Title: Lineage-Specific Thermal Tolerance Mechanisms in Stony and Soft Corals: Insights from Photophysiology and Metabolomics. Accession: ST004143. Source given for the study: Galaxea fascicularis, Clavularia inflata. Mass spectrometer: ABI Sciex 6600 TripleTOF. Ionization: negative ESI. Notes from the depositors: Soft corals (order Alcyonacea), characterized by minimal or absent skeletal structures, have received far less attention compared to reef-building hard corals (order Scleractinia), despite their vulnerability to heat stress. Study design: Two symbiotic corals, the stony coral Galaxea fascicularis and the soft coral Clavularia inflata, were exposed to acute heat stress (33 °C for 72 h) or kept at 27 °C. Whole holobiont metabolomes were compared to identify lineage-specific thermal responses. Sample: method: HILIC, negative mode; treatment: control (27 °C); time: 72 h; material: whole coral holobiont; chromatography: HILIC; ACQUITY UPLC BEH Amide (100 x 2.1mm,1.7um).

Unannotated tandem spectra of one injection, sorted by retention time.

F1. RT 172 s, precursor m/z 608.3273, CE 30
strong (>30%): 558.421 556.346 333.277 331.263 532.187
medium (5-30%): 558.359 556.377 520.319 556.316 140.976

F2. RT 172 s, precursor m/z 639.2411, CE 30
strong (>30%): 549.333

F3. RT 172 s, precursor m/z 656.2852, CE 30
strong (>30%): 94.923 620.253 620.169
medium (5-30%): 604.300 606.294 606.453 92.926 310.031 132.888 128.891

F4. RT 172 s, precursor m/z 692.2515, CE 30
strong (>30%): 606.283 604.281
medium (5-30%): 130.889 128.890
weak (<5%): 642.267 604.371 642.379 654.161 597.220

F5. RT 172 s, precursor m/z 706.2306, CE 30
strong (>30%): 144.868 620.262 656.246
medium (5-30%): 310.041 656.212

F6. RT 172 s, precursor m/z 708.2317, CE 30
strong (>30%): 146.867 658.243 656.226 620.264 622.253
medium (5-30%): 620.248 144.864 656.203 292.033 312.025

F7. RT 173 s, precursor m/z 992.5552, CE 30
strong (>30%): 992.558
weak (<5%): 992.451 992.979

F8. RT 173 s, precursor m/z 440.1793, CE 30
strong (>30%): 368.248

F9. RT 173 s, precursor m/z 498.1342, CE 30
strong (>30%): 246.978 193.977 140.990 195.971
medium (5-30%): 66.001

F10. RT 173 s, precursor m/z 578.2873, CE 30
strong (>30%): 528.314 303.229
medium (5-30%): 526.289

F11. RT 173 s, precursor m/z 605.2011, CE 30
strong (>30%): 555.346 553.318 605.196 553.292 561.213 284.244 330.255 529.192
medium (5-30%): 328.247 328.232

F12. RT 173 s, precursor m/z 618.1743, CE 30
strong (>30%): 618.182
medium (5-30%): 618.151
